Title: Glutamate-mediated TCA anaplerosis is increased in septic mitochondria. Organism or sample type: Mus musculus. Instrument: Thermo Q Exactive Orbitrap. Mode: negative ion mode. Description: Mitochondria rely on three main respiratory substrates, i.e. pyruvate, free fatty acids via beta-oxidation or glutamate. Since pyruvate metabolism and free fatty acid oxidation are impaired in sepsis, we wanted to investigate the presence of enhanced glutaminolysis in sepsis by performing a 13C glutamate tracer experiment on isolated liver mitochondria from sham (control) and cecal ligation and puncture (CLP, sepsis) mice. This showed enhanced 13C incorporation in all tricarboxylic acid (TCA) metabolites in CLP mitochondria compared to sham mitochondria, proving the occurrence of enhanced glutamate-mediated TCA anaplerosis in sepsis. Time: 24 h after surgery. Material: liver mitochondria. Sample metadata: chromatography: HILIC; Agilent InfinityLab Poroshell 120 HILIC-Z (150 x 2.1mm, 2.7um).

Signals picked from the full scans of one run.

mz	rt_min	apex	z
291.072	3.75	2.3e5	-
207.193	3.76	3.4e5	-
208.090	3.77	2.0e5	-
140.108	3.78	6.1e5	-
214.071	3.78	3.2e5	-
210.065	3.78	2.5e5	-
140.108	3.81	6.5e5	-
122.025	3.81	4.7e5	1
127.015	3.82	6.5e5	-
93.973	3.82	4.4e5	-
292.042	3.82	4.2e5	-
208.060	3.83	4.5e6	-
208.054	3.83	6.5e5	-
101.024	3.83	5.9e5	-
121.030	3.84	6.9e5	-
156.013	3.84	6.2e5	-
89.025	3.85	4.3e5	-
206.050	3.86	6.5e5	-
161.046	3.87	3.3e5	-
93.972	3.88	5.3e5	-
441.116	3.88	4.5e5	-
81.953	3.88	3.3e5	-
238.040	3.88	2.0e5	-
547.294	3.89	7.8e5	1
330.061	3.90	2.5e5	-
156.013	3.91	7.9e5	-
93.972	3.91	5.7e5	-
207.194	3.91	5.7e5	-
208.943	3.91	5.7e5	-
222.045	3.92	7.3e5	-
140.108	3.92	6.3e5	-
208.072	3.93	4.0e6	-
417.123	3.93	3.2e5	-
211.058	3.93	2.2e5	-
206.050	3.95	7.7e5	-
209.066	3.96	3.6e6	-
103.040	3.96	5.6e5	-
208.040	3.96	4.1e5	-
224.060	3.96	1.9e5	-
208.073	3.97	2.3e6	1
208.087	3.97	3.2e5	-
290.047	3.97	2.0e5	-
546.290	3.98	3.1e6	-
328.066	3.98	2.9e5	-
548.286	3.98	2.5e5	-
208.942	3.99	6.1e5	-
307.991	3.99	5.3e5	-
81.953	3.99	4.3e5	-
80.965	3.99	2.4e5	-
148.041	4.00	9.7e5	1
207.194	4.00	6.6e5	-
208.474	4.00	2.6e5	-
439.120	4.01	4.8e6	-
134.047	4.01	6.5e5	-
455.094	4.01	2.3e5	-
212.065	4.02	3.4e5	-
93.972	4.02	5.2e5	-
207.659	4.04	2.4e5	-
208.082	4.05	4.6e5	1
208.035	4.05	2.9e5	-
93.972	4.06	5.7e5	-
208.146	4.07	5.4e5	-
89.024	4.07	5.3e5	-
417.126	4.08	3.9e5	-
417.125	4.08	3.1e5	-
440.124	4.09	6.7e5	1
208.044	4.09	2.9e5	-
127.015	4.10	5.9e5	-
93.973	4.10	4.3e5	-
208.053	4.10	3.7e5	-
114.056	4.11	6.2e5	-
79.956	4.12	7.5e5	-
94.030	4.12	6.8e5	-
101.025	4.12	4.6e5	-
79.956	4.12	3.2e5	-
208.048	4.12	3.2e5	-
208.052	4.14	4.1e5	-
211.064	4.15	1.5e6	-
208.044	4.15	2.0e5	-
290.069	4.16	2.7e6	-
102.976	4.16	1.9e6	-
134.047	4.16	5.6e5	-
366.055	4.16	2.2e5	-
114.056	4.17	5.8e5	-
618.347	4.18	3.0e5	1
103.040	4.19	5.2e5	1
127.001	4.20	2.7e5	-
301.131	4.22	2.3e5	-
141.017	4.23	2.6e6	-
476.147	4.23	4.5e5	1
670.173	4.23	3.8e5	1
426.193	4.23	3.0e5	1
79.957	4.24	3.0e6	-
290.069	4.25	3.6e6	-
267.074	4.25	1.2e6	1
276.053	4.27	8.7e5	1
372.072	4.27	4.8e5	1
291.072	4.27	3.4e5	1
141.017	4.28	4.4e6	-
266.024	4.28	2.6e5	-
217.120	4.29	1.2e6	1
127.015	4.37	1.1e6	-
161.046	4.38	3.8e5	-
267.099	4.40	5.1e5	1
127.015	4.45	1.1e6	-
127.015	4.54	1.2e6	-
121.030	4.54	1.0e6	-
180.088	4.54	3.2e5	-
113.025	4.55	2.1e5	-
163.004	4.57	2.5e5	-
258.147	4.60	2.3e6	1
148.041	4.60	1.1e6	-
340.150	4.63	2.1e5	-
156.013	4.71	8.9e5	-
267.147	4.77	2.8e5	1
282.085	4.78	2.1e5	1
308.126	4.94	3.9e5	1
249.092	4.98	3.8e5	-
219.081	5.02	4.3e5	1
267.099	5.05	2.3e5	1
237.089	5.09	3.9e5	1
219.082	5.17	3.4e5	-
281.115	5.18	9.8e5	1
132.013	5.19	1.3e6	1
214.016	5.19	4.2e5	1
251.105	5.19	3.6e5	1
187.109	5.29	3.6e6	1
143.119	5.29	2.5e5	-
269.113	5.30	4.2e5	-
231.136	5.37	4.3e6	1
313.139	5.37	3.9e5	-
258.147	5.38	1.4e6	1
283.128	5.38	7.8e5	1
157.135	5.38	2.6e5	-
217.120	5.41	2.8e6	1
299.123	5.41	4.0e5	-
179.015	5.41	3.5e5	-
528.187	5.43	3.7e5	1
249.979	5.44	2.9e5	-
181.010	5.47	5.5e5	-
221.025	5.48	3.8e5	-
119.035	5.48	1.9e5	-
164.072	5.52	3.8e6	-
213.125	5.60	2.6e5	-
246.075	5.61	4.0e6	1
208.065	5.61	2.7e6	-
165.075	5.61	2.3e6	1
147.045	5.61	1.3e6	1
351.133	5.61	7.3e5	1
232.060	5.61	7.0e5	1
328.079	5.61	4.7e5	1
330.095	5.61	3.8e5	1
322.062	5.61	3.3e5	1
347.271	5.61	3.0e5	1
222.031	5.61	2.2e5	-
113.025	5.61	2.0e5	-
119.035	5.61	2.0e5	-
203.068	5.65	1.0e6	1
315.168	5.66	2.8e5	1
127.015	5.67	1.4e6	-
244.131	5.72	1.6e6	1
326.134	5.72	2.0e5	-
189.052	5.73	2.2e5	-
127.015	5.74	1.4e6	-
160.062	5.77	4.0e5	1
113.025	5.77	2.2e5	-
182.044	5.78	2.4e5	-
208.065	5.82	2.0e6	-
231.136	5.82	1.7e6	1
187.109	5.82	3.1e5	-
313.139	5.83	2.2e5	1
119.035	5.87	2.3e5	-
217.084	5.91	2.1e6	-
203.068	5.91	9.1e5	1
239.066	5.91	3.1e5	-
215.141	5.92	2.7e6	1
119.035	5.94	1.9e5	-
297.144	5.95	2.4e5	-
127.015	5.99	1.5e6	-
151.063	6.01	4.2e5	-
146.046	6.03	3.7e6	-
119.035	6.03	2.3e5	-
255.060	6.03	2.2e5	-
261.077	6.04	6.9e5	-
239.095	6.04	6.9e5	-
179.073	6.05	2.2e6	-
233.079	6.05	7.9e5	1
337.172	6.05	3.3e5	-
112.098	6.06	1.8e6	-
156.085	6.06	1.6e6	-
138.074	6.06	9.2e5	-
139.081	6.06	8.9e5	-
219.063	6.06	7.8e5	1
156.088	6.06	3.6e5	-
178.067	6.06	2.9e5	-
137.068	6.06	2.9e5	-
155.079	6.07	3.0e5	-
348.109	6.07	2.8e5	-
111.092	6.07	2.5e5	-
326.127	6.08	7.9e5	1
337.064	6.09	2.9e5	-
128.036	6.10	2.9e6	1
151.063	6.10	2.5e6	-
102.056	6.10	1.5e6	1
315.082	6.10	7.6e5	1
173.045	6.10	5.0e5	-
133.052	6.10	4.2e5	-
320.099	6.10	2.2e5	-
168.028	6.11	3.3e6	1
250.032	6.11	8.9e5	-
228.050	6.11	8.7e5	1
289.116	6.11	3.0e5	1
244.015	6.11	2.5e5	-
274.105	6.14	1.6e6	1
259.131	6.14	5.9e5	1
278.115	6.14	4.3e5	-
119.035	6.16	2.2e5	-
260.090	6.28	2.7e6	1
127.015	6.28	1.6e6	-
282.072	6.29	4.4e5	1
119.035	6.29	2.8e5	-
383.115	6.30	4.6e5	-
208.065	6.31	1.4e6	-
203.068	6.31	6.9e5	1
185.057	6.32	5.8e5	1
225.050	6.32	5.7e5	-
280.177	6.34	3.0e5	-
371.195	6.36	7.5e5	1
132.030	6.39	2.6e6	-
243.099	6.43	2.9e5	-
167.021	6.43	2.2e5	-
132.030	6.45	3.0e6	-
119.035	6.46	2.6e5	-
233.079	6.47	1.1e6	-
132.030	6.52	4.4e6	1
156.103	6.52	1.7e6	-
236.016	6.52	7.3e5	1
88.041	6.52	2.5e5	-
98.061	6.52	2.5e5	-
114.020	6.53	3.0e5	-
119.035	6.55	2.9e5	-
214.034	6.56	4.0e5	-
247.094	6.58	1.4e6	1
274.105	6.59	5.9e5	1
211.034	6.65	4.1e5	-
171.042	6.65	2.9e5	-
322.188	6.69	5.8e5	-
333.060	6.73	2.9e6	1
119.035	6.76	3.1e5	-
415.064	6.76	2.2e5	-
217.084	6.77	6.5e5	1
239.066	6.77	2.9e5	-
119.035	6.84	3.6e5	-
159.103	6.85	1.8e6	-
127.015	6.85	1.7e6	-
251.104	6.88	3.3e6	1
187.010	6.88	2.2e5	-
119.035	6.89	3.0e5	-
333.108	6.89	3.0e5	1
119.035	6.93	3.1e5	-
331.127	6.96	3.2e5	1
309.088	6.97	2.5e5	-
154.013	7.00	1.1e6	1
279.136	7.00	1.0e6	-
202.988	7.00	4.2e5	-
247.094	7.06	5.4e5	1
292.131	7.08	3.7e6	1
374.134	7.08	2.9e5	1
241.013	7.08	2.1e5	-
502.192	7.11	2.9e5	1
127.015	7.13	1.7e6	-
119.035	7.13	4.1e5	-
247.113	7.18	2.3e6	1
127.002	7.18	1.9e6	-
127.015	7.18	1.8e6	-
221.094	7.18	4.7e5	1
224.060	7.19	1.5e6	-
329.116	7.19	2.0e5	-
209.005	7.25	2.6e5	-
193.036	7.28	3.2e5	-
127.015	7.30	2.2e6	-
140.108	7.30	2.1e6	-
119.035	7.30	5.1e5	-
262.167	7.33	5.9e5	-
225.050	7.33	2.6e5	-
206.050	7.34	6.6e5	-
113.025	7.35	2.4e5	-
286.178	7.35	2.4e5	-
372.190	7.40	2.1e6	1
454.193	7.40	2.4e5	1
127.015	7.41	2.1e6	-
425.082	7.41	5.0e5	-
679.194	7.42	2.2e5	1
547.123	7.44	2.2e5	1
155.119	7.50	4.5e5	-
233.097	7.51	1.4e6	1
174.993	7.52	1.9e5	-
315.101	7.54	2.1e5	-
212.076	7.58	3.1e6	-
573.229	7.61	4.2e5	-
401.131	7.62	1.0e6	-
258.147	7.63	3.0e5	1
119.035	7.65	4.2e5	-
274.105	7.66	6.2e5	1
296.087	7.67	2.0e5	-
445.055	7.71	8.2e5	-
171.028	7.77	5.3e5	-
119.035	7.78	3.8e5	-
169.012	7.78	1.9e5	-
291.008	7.79	2.5e5	-
134.048	7.81	3.5e6	-
165.041	7.82	2.2e5	-
212.076	7.83	3.3e6	-
610.286	7.83	2.7e5	1
208.065	7.87	9.6e5	-
288.157	7.87	2.6e5	-
325.018	7.88	2.6e5	-
319.567	7.90	2.3e5	-
317.113	7.91	6.6e5	1
538.189	7.91	4.8e5	1
516.208	7.92	2.2e6	1
195.052	7.93	1.1e6	-
221.094	7.96	4.9e6	1
303.097	7.96	5.7e5	1
103.040	7.98	4.3e6	-
127.015	7.98	2.3e6	-
89.025	7.98	1.9e6	1
119.035	7.98	4.9e5	-
142.999	7.98	3.0e5	-
175.025	8.00	9.0e5	-
241.106	8.00	2.8e5	-
251.104	8.01	1.5e6	1
292.131	8.02	1.2e6	1
278.115	8.04	8.2e5	1
202.027	8.05	4.5e5	-
528.186	8.06	5.8e5	1
287.995	8.08	2.4e5	-
370.138	8.09	1.6e6	1
312.096	8.09	1.1e6	1
135.044	8.09	8.5e5	1
107.037	8.09	7.3e5	-
147.020	8.09	6.1e5	-
342.106	8.09	4.4e5	-
327.109	8.09	3.2e5	-
356.122	8.09	2.9e5	-
533.188	8.09	2.5e5	-
348.093	8.09	2.5e5	-
368.122	8.09	2.2e5	-
302.067	8.10	3.5e6	1
299.007	8.10	8.6e5	1
408.115	8.10	3.1e5	-
92.026	8.10	2.7e5	-
175.025	8.11	1.4e6	1
156.991	8.11	3.0e5	-
201.026	8.13	3.6e6	-
536.285	8.13	5.1e5	1
636.385	8.13	3.2e5	1
175.025	8.14	1.6e6	1
142.999	8.14	4.0e5	-
283.029	8.15	7.4e5	-
103.040	8.19	4.1e6	-
142.999	8.19	4.5e5	-
173.009	8.19	2.1e5	-
95.025	8.20	2.4e5	-
321.131	8.21	2.2e6	1
343.113	8.21	7.6e5	1
99.009	8.21	4.9e5	-
119.035	8.21	4.0e5	-
183.028	8.21	2.7e5	-
202.029	8.21	2.5e5	-
172.135	8.21	2.3e5	-
365.095	8.21	2.3e5	-
232.976	8.21	2.0e5	-
187.109	8.22	7.1e5	-
203.024	8.22	5.1e5	-
155.002	8.22	3.7e5	-
253.081	8.22	3.1e5	-
248.097	8.22	2.7e5	-
313.103	8.23	5.1e5	1
335.085	8.23	3.1e5	1
365.158	8.23	2.8e5	-
318.168	8.23	2.1e5	-
381.010	8.25	3.9e5	-
247.113	8.26	7.5e5	1
135.030	8.26	2.4e5	-
119.035	8.27	3.5e5	-
105.020	8.27	3.2e5	-
142.999	8.27	2.3e5	-
183.006	8.27	2.2e5	-
343.092	8.30	4.4e6	1
221.094	8.30	1.8e6	1
365.074	8.30	1.1e6	1
347.123	8.30	1.1e6	1
324.094	8.31	2.2e6	1
290.116	8.31	4.7e5	1
429.127	8.31	2.1e5	-
406.098	8.32	4.0e5	1
96.970	8.35	2.7e6	-
288.157	8.35	2.2e5	-
223.021	8.36	2.0e6	-
